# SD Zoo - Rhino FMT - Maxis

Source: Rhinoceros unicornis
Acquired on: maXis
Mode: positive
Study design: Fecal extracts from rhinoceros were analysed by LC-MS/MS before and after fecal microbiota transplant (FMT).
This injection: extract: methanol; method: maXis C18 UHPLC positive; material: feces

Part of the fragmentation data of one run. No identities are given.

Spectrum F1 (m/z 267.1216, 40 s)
mass:123.0815 rel_int:4.8
mass:128.0438 rel_int:4.6
mass:131.0002 rel_int:10.5
mass:148.0741 rel_int:4.8
mass:149.0155 rel_int:5.6
mass:150.0777 rel_int:100.0
mass:151.0772 rel_int:6.2
mass:153.0410 rel_int:13.6
mass:167.0213 rel_int:5.6
mass:207.0979 rel_int:4.5

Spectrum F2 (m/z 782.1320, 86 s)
mass:144.0817 rel_int:100.0
mass:145.0840 rel_int:8.9
mass:161.1083 rel_int:22.2
mass:162.1098 rel_int:2.8
mass:540.0008 rel_int:2.9
mass:622.0215 rel_int:16.9
mass:623.0235 rel_int:2.5

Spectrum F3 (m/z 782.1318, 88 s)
mass:144.0544 rel_int:3.3
mass:144.0815 rel_int:100.0
mass:145.0850 rel_int:13.2
mass:161.1082 rel_int:19.2
mass:622.0245 rel_int:24.5

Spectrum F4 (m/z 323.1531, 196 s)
mass:124.0761 rel_int:11.1
mass:131.0009 rel_int:6.7
mass:136.0775 rel_int:46.3
mass:139.0767 rel_int:6.8
mass:164.0709 rel_int:100.0
mass:182.0824 rel_int:7.2
mass:222.1493 rel_int:6.6
mass:224.1289 rel_int:6.5
mass:265.1029 rel_int:14.0
mass:288.1986 rel_int:6.1

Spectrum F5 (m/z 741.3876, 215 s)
mass:227.0591 rel_int:14.1
mass:245.0704 rel_int:25.2
mass:263.0825 rel_int:49.1
mass:369.0619 rel_int:10.2
mass:387.0772 rel_int:23.1
mass:415.1645 rel_int:100.0
mass:416.1718 rel_int:19.8
mass:537.1417 rel_int:7.6
mass:555.1540 rel_int:10.4
mass:741.3892 rel_int:56.0

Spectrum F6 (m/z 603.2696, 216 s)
mass:227.0591 rel_int:27.9
mass:228.0645 rel_int:3.0
mass:245.0702 rel_int:40.5
mass:246.0765 rel_int:6.6
mass:263.0804 rel_int:75.4
mass:264.0849 rel_int:9.2
mass:281.0917 rel_int:5.2
mass:415.1647 rel_int:100.0
mass:416.1654 rel_int:18.6
mass:433.1781 rel_int:8.0

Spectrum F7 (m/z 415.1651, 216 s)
mass:171.0332 rel_int:6.7
mass:209.0495 rel_int:25.4
mass:227.0590 rel_int:65.6
mass:228.0628 rel_int:5.0
mass:245.0710 rel_int:91.7
mass:246.0704 rel_int:11.2
mass:263.0807 rel_int:100.0
mass:264.0830 rel_int:10.4
mass:413.2182 rel_int:6.8
mass:415.1653 rel_int:6.2

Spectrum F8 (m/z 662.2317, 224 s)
mass:249.0914 rel_int:6.4
mass:253.0865 rel_int:2.3
mass:267.1026 rel_int:21.1
mass:268.1041 rel_int:3.9
mass:277.0844 rel_int:2.6
mass:295.0968 rel_int:100.0
mass:296.1001 rel_int:20.8
mass:297.1029 rel_int:2.6
mass:313.1058 rel_int:8.4
mass:314.1095 rel_int:2.6

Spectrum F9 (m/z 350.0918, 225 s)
mass:207.0837 rel_int:11.3
mass:221.0979 rel_int:19.5
mass:225.0914 rel_int:44.7
mass:239.1090 rel_int:15.5
mass:249.0899 rel_int:33.3
mass:267.1024 rel_int:100.0
mass:268.1050 rel_int:15.3
mass:295.0976 rel_int:38.4
mass:325.0756 rel_int:22.6
mass:343.0849 rel_int:32.5

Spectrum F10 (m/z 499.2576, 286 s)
mass:107.0871 rel_int:4.6
mass:251.0975 rel_int:8.6
mass:267.1230 rel_int:5.7
mass:269.1065 rel_int:44.0
mass:287.1167 rel_int:67.3
mass:288.1232 rel_int:8.0
mass:305.1274 rel_int:100.0
mass:306.1315 rel_int:12.2
mass:323.1388 rel_int:13.1
mass:499.2594 rel_int:13.5

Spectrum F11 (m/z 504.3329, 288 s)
mass:97.0648 rel_int:3.6
mass:123.0401 rel_int:4.1
mass:157.0904 rel_int:3.7
mass:159.1183 rel_int:4.9
mass:175.1428 rel_int:3.6
mass:275.1352 rel_int:3.8
mass:356.2185 rel_int:3.7
mass:386.2704 rel_int:10.0
mass:404.2833 rel_int:5.4
mass:504.3339 rel_int:100.0

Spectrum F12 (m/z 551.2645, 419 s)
mass:123.0797 rel_int:3.0
mass:139.0118 rel_int:2.4
mass:171.1167 rel_int:2.2
mass:479.2812 rel_int:2.6
mass:521.2199 rel_int:2.6
mass:522.2287 rel_int:29.0
mass:523.2357 rel_int:10.5
mass:524.2408 rel_int:2.9
mass:524.2828 rel_int:2.5
mass:551.2655 rel_int:100.0

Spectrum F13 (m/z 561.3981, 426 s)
mass:123.0413 rel_int:3.0
mass:137.0596 rel_int:3.5
mass:181.0823 rel_int:2.6
mass:209.0776 rel_int:3.3
mass:211.0924 rel_int:2.2
mass:255.1320 rel_int:2.2
mass:265.1068 rel_int:3.6
mass:295.1527 rel_int:2.1
mass:501.2996 rel_int:2.4
mass:561.3986 rel_int:100.0

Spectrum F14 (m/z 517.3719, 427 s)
mass:123.0424 rel_int:11.3
mass:137.0643 rel_int:5.2
mass:179.0640 rel_int:4.0
mass:181.0861 rel_int:5.0
mass:193.0859 rel_int:5.4
mass:197.0785 rel_int:6.3
mass:237.1110 rel_int:6.1
mass:253.1428 rel_int:4.5
mass:357.2332 rel_int:3.6
mass:517.3708 rel_int:100.0

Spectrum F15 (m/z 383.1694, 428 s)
mass:95.0847 rel_int:58.4
mass:123.0424 rel_int:46.1
mass:123.0793 rel_int:48.9
mass:137.0560 rel_int:56.2
mass:179.0672 rel_int:49.8
mass:203.1796 rel_int:45.7
mass:223.0947 rel_int:54.3
mass:255.1199 rel_int:100.0
mass:355.2198 rel_int:50.2
mass:373.2241 rel_int:54.8

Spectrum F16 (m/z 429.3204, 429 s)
mass:97.0664 rel_int:7.2
mass:121.1009 rel_int:6.7
mass:123.0416 rel_int:6.7
mass:147.1172 rel_int:12.2
mass:149.1326 rel_int:7.1
mass:189.1608 rel_int:5.7
mass:237.1120 rel_int:5.8
mass:371.1783 rel_int:6.0
mass:410.3423 rel_int:6.1
mass:429.3218 rel_int:100.0

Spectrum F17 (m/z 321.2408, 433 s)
mass:69.0717 rel_int:5.3
mass:97.0677 rel_int:3.9
mass:123.0424 rel_int:5.9
mass:139.0056 rel_int:4.4
mass:155.0698 rel_int:4.1
mass:159.0331 rel_int:3.9
mass:261.1061 rel_int:4.0
mass:319.1902 rel_int:10.4
mass:321.2376 rel_int:100.0

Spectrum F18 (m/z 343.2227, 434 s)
mass:95.0857 rel_int:6.1
mass:109.0721 rel_int:6.3
mass:119.0916 rel_int:6.0
mass:163.1523 rel_int:5.5
mass:181.0850 rel_int:7.4
mass:193.0858 rel_int:5.4
mass:341.2669 rel_int:28.2
mass:343.2234 rel_int:100.0

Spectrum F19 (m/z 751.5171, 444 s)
mass:111.0775 rel_int:2.5
mass:137.0583 rel_int:2.6
mass:209.0747 rel_int:5.4
mass:235.1342 rel_int:3.3
mass:237.1143 rel_int:3.9
mass:254.1043 rel_int:3.0
mass:255.1004 rel_int:2.6
mass:338.1742 rel_int:3.0
mass:749.4031 rel_int:3.5
mass:751.5194 rel_int:100.0

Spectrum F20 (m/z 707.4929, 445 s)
mass:197.0791 rel_int:4.7
mass:209.0802 rel_int:3.0
mass:235.1330 rel_int:3.4
mass:269.1402 rel_int:2.8
mass:295.1502 rel_int:4.9
mass:343.1831 rel_int:4.0
mass:704.3522 rel_int:2.7
mass:705.3760 rel_int:3.1
mass:705.4915 rel_int:3.2
mass:707.4915 rel_int:100.0

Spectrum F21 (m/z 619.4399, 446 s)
mass:351.9601 rel_int:8.5
mass:393.9735 rel_int:18.6
mass:413.9778 rel_int:12.0
mass:415.9722 rel_int:7.6
mass:455.9884 rel_int:16.2
mass:475.9938 rel_int:13.3
mass:477.9893 rel_int:26.2
mass:540.0081 rel_int:76.5
mass:558.0169 rel_int:24.0
mass:619.4402 rel_int:100.0

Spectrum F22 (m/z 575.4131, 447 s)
mass:123.0432 rel_int:2.1
mass:137.0580 rel_int:1.8
mass:181.0846 rel_int:2.0
mass:195.0989 rel_int:1.9
mass:237.1085 rel_int:1.6
mass:253.1368 rel_int:1.4
mass:269.1405 rel_int:1.6
mass:369.1827 rel_int:1.6
mass:535.2654 rel_int:2.0
mass:575.4162 rel_int:100.0

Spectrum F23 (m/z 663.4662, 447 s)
mass:123.0410 rel_int:4.6
mass:193.0831 rel_int:4.5
mass:195.0985 rel_int:3.4
mass:237.1113 rel_int:2.9
mass:255.1208 rel_int:4.5
mass:314.1482 rel_int:2.4
mass:341.1601 rel_int:2.6
mass:661.4684 rel_int:2.5
mass:663.4672 rel_int:100.0

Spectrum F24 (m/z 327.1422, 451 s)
mass:95.0880 rel_int:8.4
mass:97.0672 rel_int:8.8
mass:123.0417 rel_int:12.8
mass:123.0819 rel_int:17.2
mass:127.0735 rel_int:8.7
mass:186.2228 rel_int:100.0
mass:187.2222 rel_int:16.8
mass:197.0779 rel_int:8.6
mass:221.0748 rel_int:8.6
mass:267.1254 rel_int:12.1

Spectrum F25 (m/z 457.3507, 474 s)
mass:121.0628 rel_int:10.8
mass:123.0428 rel_int:9.8
mass:177.0901 rel_int:7.0
mass:179.1058 rel_int:8.1
mass:209.0756 rel_int:6.5
mass:235.1282 rel_int:6.2
mass:237.1089 rel_int:8.9
mass:267.1211 rel_int:5.9
mass:295.1526 rel_int:7.6
mass:457.3499 rel_int:100.0

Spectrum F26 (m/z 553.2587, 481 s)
mass:123.0420 rel_int:10.2
mass:209.0799 rel_int:4.3
mass:237.1128 rel_int:6.2
mass:253.1026 rel_int:4.9
mass:279.1470 rel_int:4.5
mass:307.1520 rel_int:4.4
mass:419.1857 rel_int:5.3
mass:551.2660 rel_int:14.4
mass:551.6476 rel_int:4.7
mass:553.2552 rel_int:100.0

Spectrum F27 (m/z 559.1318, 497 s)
mass:123.0418 rel_int:9.0
mass:137.0555 rel_int:3.8
mass:181.0840 rel_int:12.5
mass:197.0749 rel_int:5.7
mass:237.1096 rel_int:13.6
mass:295.1507 rel_int:5.1
mass:301.2151 rel_int:6.8
mass:557.2842 rel_int:5.5
mass:557.4206 rel_int:4.0
mass:559.1312 rel_int:100.0

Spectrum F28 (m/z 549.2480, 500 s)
mass:137.0587 rel_int:5.0
mass:139.0734 rel_int:5.5
mass:237.1091 rel_int:7.7
mass:476.2280 rel_int:5.1
mass:478.2439 rel_int:8.1
mass:489.2315 rel_int:7.5
mass:503.2520 rel_int:7.5
mass:505.2638 rel_int:5.2
mass:521.2527 rel_int:9.0
mass:549.2512 rel_int:100.0

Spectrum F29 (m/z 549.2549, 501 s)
mass:195.0963 rel_int:7.0
mass:197.0778 rel_int:16.8
mass:209.0776 rel_int:7.7
mass:211.0968 rel_int:11.6
mass:237.1057 rel_int:8.7
mass:491.2448 rel_int:7.3
mass:503.2389 rel_int:8.3
mass:521.2521 rel_int:8.5
mass:547.3564 rel_int:7.7
mass:549.2511 rel_int:100.0

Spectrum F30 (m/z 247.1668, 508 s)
mass:107.0603 rel_int:13.0
mass:116.9736 rel_int:9.1
mass:124.0870 rel_int:100.0
mass:148.0847 rel_int:18.6
mass:163.9874 rel_int:5.2
mass:165.1155 rel_int:10.9
mass:166.9832 rel_int:4.9

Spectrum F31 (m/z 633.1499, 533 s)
mass:123.0431 rel_int:18.1
mass:195.0985 rel_int:13.6
mass:197.0815 rel_int:12.8
mass:237.1088 rel_int:11.5
mass:253.1395 rel_int:7.7
mass:255.1214 rel_int:7.9
mass:329.1543 rel_int:17.4
mass:329.2429 rel_int:7.1
mass:383.1677 rel_int:7.0
mass:633.1461 rel_int:100.0

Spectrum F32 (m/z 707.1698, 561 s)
mass:123.0410 rel_int:3.8
mass:181.0856 rel_int:4.8
mass:223.0967 rel_int:3.4
mass:271.1169 rel_int:3.1
mass:309.1700 rel_int:3.3
mass:329.1541 rel_int:4.3
mass:357.0679 rel_int:3.2
mass:367.1732 rel_int:3.8
mass:705.3679 rel_int:2.9
mass:707.1685 rel_int:100.0

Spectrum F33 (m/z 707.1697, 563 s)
mass:123.0419 rel_int:7.5
mass:137.0570 rel_int:5.0
mass:179.0685 rel_int:5.1
mass:181.0842 rel_int:7.7
mass:197.0780 rel_int:3.8
mass:235.1357 rel_int:4.9
mass:237.1099 rel_int:7.9
mass:249.1118 rel_int:4.0
mass:283.1165 rel_int:4.1
mass:707.1672 rel_int:100.0

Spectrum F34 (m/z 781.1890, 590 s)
mass:123.0418 rel_int:6.4
mass:137.0596 rel_int:8.7
mass:181.0830 rel_int:9.3
mass:197.0783 rel_int:9.1
mass:209.0781 rel_int:5.7
mass:237.1128 rel_int:8.4
mass:255.1214 rel_int:9.5
mass:381.1931 rel_int:7.8
mass:425.2133 rel_int:6.5
mass:781.1871 rel_int:100.0

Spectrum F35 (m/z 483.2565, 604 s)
mass:123.0424 rel_int:59.6
mass:137.0580 rel_int:34.5
mass:179.0692 rel_int:26.5
mass:193.0823 rel_int:27.7
mass:195.1002 rel_int:37.7
mass:223.0956 rel_int:24.6
mass:235.1309 rel_int:29.9
mass:237.1112 rel_int:100.0
mass:295.1531 rel_int:43.8
mass:481.2671 rel_int:26.7

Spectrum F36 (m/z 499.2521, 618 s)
mass:123.0421 rel_int:86.6
mass:137.0572 rel_int:33.3
mass:179.0680 rel_int:42.1
mass:181.0848 rel_int:58.9
mass:195.0975 rel_int:33.3
mass:197.0784 rel_int:40.5
mass:237.1098 rel_int:100.0
mass:251.1273 rel_int:38.3
mass:295.1506 rel_int:50.1
mass:309.1669 rel_int:36.5

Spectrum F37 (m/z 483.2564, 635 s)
mass:123.0424 rel_int:62.5
mass:181.0855 rel_int:43.2
mass:195.0997 rel_int:42.3
mass:209.0785 rel_int:25.8
mass:235.1320 rel_int:43.0
mass:237.1105 rel_int:100.0
mass:295.1512 rel_int:70.4
mass:353.1953 rel_int:31.9
mass:481.2407 rel_int:26.3
mass:483.2585 rel_int:31.3

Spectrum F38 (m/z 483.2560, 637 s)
mass:123.0425 rel_int:44.4
mass:137.0574 rel_int:33.2
mass:179.0692 rel_int:22.0
mass:181.0838 rel_int:58.4
mass:193.0851 rel_int:24.0
mass:195.1001 rel_int:46.1
mass:237.1099 rel_int:100.0
mass:295.1532 rel_int:54.2
mass:481.2444 rel_int:22.2
mass:483.2584 rel_int:28.4

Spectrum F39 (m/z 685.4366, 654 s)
mass:123.0425 rel_int:6.5
mass:137.0566 rel_int:3.7
mass:181.0836 rel_int:3.7
mass:226.9521 rel_int:4.7
mass:237.1088 rel_int:5.5
mass:311.1462 rel_int:3.3
mass:329.1572 rel_int:2.9
mass:369.1840 rel_int:3.0
mass:381.1898 rel_int:2.9
mass:685.4351 rel_int:100.0

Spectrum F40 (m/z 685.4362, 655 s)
mass:123.0419 rel_int:3.3
mass:137.0588 rel_int:3.8
mass:197.0808 rel_int:2.8
mass:209.0793 rel_int:2.4
mass:237.1101 rel_int:4.2
mass:255.1210 rel_int:2.7
mass:295.1514 rel_int:2.5
mass:311.1459 rel_int:2.6
mass:369.1919 rel_int:2.7
mass:685.4362 rel_int:100.0

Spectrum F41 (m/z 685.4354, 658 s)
mass:123.0423 rel_int:1.9
mass:137.0555 rel_int:1.2
mass:181.0843 rel_int:1.2
mass:195.1012 rel_int:1.4
mass:209.0768 rel_int:1.4
mass:237.1112 rel_int:1.2
mass:255.1202 rel_int:1.2
mass:295.1527 rel_int:1.6
mass:329.1575 rel_int:1.7
mass:685.4365 rel_int:100.0

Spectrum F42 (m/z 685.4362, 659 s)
mass:123.0422 rel_int:1.9
mass:137.0586 rel_int:1.5
mass:181.0857 rel_int:1.1
mass:209.0787 rel_int:1.2
mass:237.1104 rel_int:1.6
mass:255.1203 rel_int:1.3
mass:295.1528 rel_int:1.1
mass:311.1462 rel_int:0.9
mass:325.1636 rel_int:1.0
mass:685.4356 rel_int:100.0

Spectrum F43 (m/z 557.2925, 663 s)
mass:123.0414 rel_int:100.0
mass:137.0581 rel_int:52.1
mass:158.9626 rel_int:41.2
mass:181.0837 rel_int:79.9
mass:195.0985 rel_int:44.6
mass:197.0782 rel_int:49.2
mass:237.1094 rel_int:92.4
mass:295.1512 rel_int:58.8
mass:555.3057 rel_int:53.5
mass:557.2973 rel_int:38.6

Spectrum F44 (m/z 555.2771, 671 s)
mass:123.0416 rel_int:100.0
mass:181.0835 rel_int:58.4
mass:193.0845 rel_int:60.9
mass:195.0985 rel_int:47.7
mass:237.1103 rel_int:83.3
mass:251.1273 rel_int:47.9
mass:253.1056 rel_int:39.7
mass:295.1522 rel_int:75.9
mass:309.1696 rel_int:40.2
mass:311.1485 rel_int:56.4

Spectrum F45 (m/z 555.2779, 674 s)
mass:123.0422 rel_int:74.5
mass:179.0687 rel_int:34.1
mass:181.0832 rel_int:62.1
mass:193.0840 rel_int:36.6
mass:195.1005 rel_int:43.1
mass:237.1107 rel_int:100.0
mass:251.1269 rel_int:33.8
mass:293.1377 rel_int:32.9
mass:295.1532 rel_int:49.7
mass:553.2970 rel_int:36.5

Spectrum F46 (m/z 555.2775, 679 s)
mass:123.0416 rel_int:100.0
mass:137.0579 rel_int:33.4
mass:179.0690 rel_int:31.7
mass:181.0843 rel_int:51.9
mass:193.0838 rel_int:38.7
mass:195.1005 rel_int:62.4
mass:237.1104 rel_int:81.6
mass:251.1262 rel_int:35.4
mass:295.1541 rel_int:50.2
mass:555.2767 rel_int:39.5

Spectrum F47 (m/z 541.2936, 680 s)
mass:123.0422 rel_int:64.0
mass:181.0835 rel_int:76.5
mass:195.1008 rel_int:54.3
mass:223.0952 rel_int:45.3
mass:235.1329 rel_int:42.8
mass:237.1081 rel_int:90.7
mass:282.2800 rel_int:51.9
mass:283.2834 rel_int:100.0
mass:295.1514 rel_int:68.5
mass:541.2969 rel_int:48.1

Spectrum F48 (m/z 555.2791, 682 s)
mass:123.0419 rel_int:100.0
mass:137.0559 rel_int:51.8
mass:158.9647 rel_int:36.2
mass:181.0830 rel_int:48.0
mass:193.0843 rel_int:37.5
mass:195.0981 rel_int:66.1
mass:235.1319 rel_int:36.2
mass:237.1098 rel_int:85.9
mass:251.1254 rel_int:52.8
mass:295.1518 rel_int:71.4

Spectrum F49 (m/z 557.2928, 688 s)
mass:123.0419 rel_int:95.0
mass:137.0570 rel_int:43.6
mass:179.0675 rel_int:54.1
mass:181.0835 rel_int:90.0
mass:193.0859 rel_int:45.1
mass:195.0982 rel_int:62.1
mass:197.0793 rel_int:51.2
mass:237.1078 rel_int:100.0
mass:255.1216 rel_int:47.8
mass:295.1539 rel_int:64.8

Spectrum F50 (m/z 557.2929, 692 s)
mass:123.0414 rel_int:100.0
mass:137.0568 rel_int:41.5
mass:158.9644 rel_int:35.7
mass:181.0838 rel_int:81.0
mass:195.0996 rel_int:64.0
mass:197.0788 rel_int:42.6
mass:237.1106 rel_int:97.8
mass:295.1526 rel_int:52.5
mass:311.1470 rel_int:35.4
mass:555.2835 rel_int:39.4

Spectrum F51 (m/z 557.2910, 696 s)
mass:123.0413 rel_int:100.0
mass:181.0855 rel_int:69.9
mass:195.1012 rel_int:56.1
mass:223.0949 rel_int:33.4
mass:226.9509 rel_int:37.5
mass:237.1106 rel_int:63.9
mass:239.1256 rel_int:34.8
mass:255.1203 rel_int:35.2
mass:295.1498 rel_int:42.1
mass:557.2953 rel_int:34.0

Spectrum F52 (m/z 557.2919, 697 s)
mass:123.0419 rel_int:100.0
mass:137.0590 rel_int:62.4
mass:181.0843 rel_int:82.4
mass:193.0828 rel_int:39.8
mass:195.1000 rel_int:59.4
mass:197.0793 rel_int:43.8
mass:237.1085 rel_int:94.9
mass:251.1263 rel_int:44.0
mass:295.1521 rel_int:81.2
mass:557.2924 rel_int:44.6

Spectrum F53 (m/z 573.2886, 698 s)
mass:123.0416 rel_int:100.0
mass:137.0576 rel_int:35.9
mass:181.0834 rel_int:78.8
mass:195.0999 rel_int:39.2
mass:197.0790 rel_int:44.2
mass:237.1105 rel_int:43.2
mass:255.1186 rel_int:28.1
mass:295.1529 rel_int:43.1
mass:311.1490 rel_int:32.1
mass:329.1582 rel_int:38.3

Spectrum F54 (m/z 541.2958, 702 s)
mass:123.0425 rel_int:83.0
mass:181.0838 rel_int:87.5
mass:193.0842 rel_int:38.1
mass:195.0990 rel_int:40.5
mass:197.0802 rel_int:35.0
mass:235.1298 rel_int:34.9
mass:237.1093 rel_int:92.2
mass:251.1264 rel_int:44.0
mass:295.1531 rel_int:100.0
mass:541.2991 rel_int:34.9

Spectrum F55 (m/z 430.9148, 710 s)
mass:90.9775 rel_int:39.4
mass:123.0410 rel_int:22.9
mass:137.0573 rel_int:10.0
mass:158.9646 rel_int:100.0
mass:197.0820 rel_int:13.5
mass:209.0730 rel_int:8.1
mass:223.0961 rel_int:10.3
mass:226.9526 rel_int:29.1
mass:295.1168 rel_int:8.6
mass:429.3039 rel_int:11.4

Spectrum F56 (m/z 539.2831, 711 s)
mass:123.0424 rel_int:67.3
mass:137.0574 rel_int:40.9
mass:181.0843 rel_int:60.2
mass:195.0992 rel_int:60.4
mass:209.0771 rel_int:42.6
mass:237.1107 rel_int:82.8
mass:251.1248 rel_int:41.3
mass:295.1517 rel_int:100.0
mass:537.2633 rel_int:43.1
mass:539.2876 rel_int:37.1

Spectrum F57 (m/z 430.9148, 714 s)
mass:90.9775 rel_int:71.1
mass:123.0419 rel_int:27.1
mass:132.9887 rel_int:9.2
mass:158.9643 rel_int:100.0
mass:209.0796 rel_int:19.4
mass:226.9523 rel_int:48.1
mass:267.1225 rel_int:9.8
mass:295.1104 rel_int:11.5
mass:295.1541 rel_int:8.9
mass:375.2146 rel_int:11.0

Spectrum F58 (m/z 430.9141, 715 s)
mass:90.9767 rel_int:70.2
mass:123.0416 rel_int:24.6
mass:158.9649 rel_int:100.0
mass:181.0827 rel_int:8.7
mass:195.0967 rel_int:8.9
mass:226.9517 rel_int:41.5
mass:255.1197 rel_int:8.5
mass:295.1175 rel_int:15.0
mass:295.1513 rel_int:9.7
mass:429.3202 rel_int:9.2

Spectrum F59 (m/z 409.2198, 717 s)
mass:123.0420 rel_int:30.3
mass:179.0683 rel_int:71.7
mass:181.0830 rel_int:28.7
mass:195.0978 rel_int:37.1
mass:223.0950 rel_int:52.5
mass:237.1107 rel_int:100.0
mass:295.1536 rel_int:34.5
mass:351.1781 rel_int:29.7
mass:407.2019 rel_int:29.8
mass:409.2151 rel_int:64.4

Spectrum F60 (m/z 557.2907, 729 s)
mass:80.9491 rel_int:13.8
mass:90.9773 rel_int:41.2
mass:123.0412 rel_int:10.8
mass:158.9645 rel_int:77.6
mass:184.8903 rel_int:11.8
mass:200.9500 rel_int:17.5
mass:216.9239 rel_int:100.0
mass:218.9212 rel_int:37.0
mass:226.9511 rel_int:84.8
mass:237.1125 rel_int:10.5
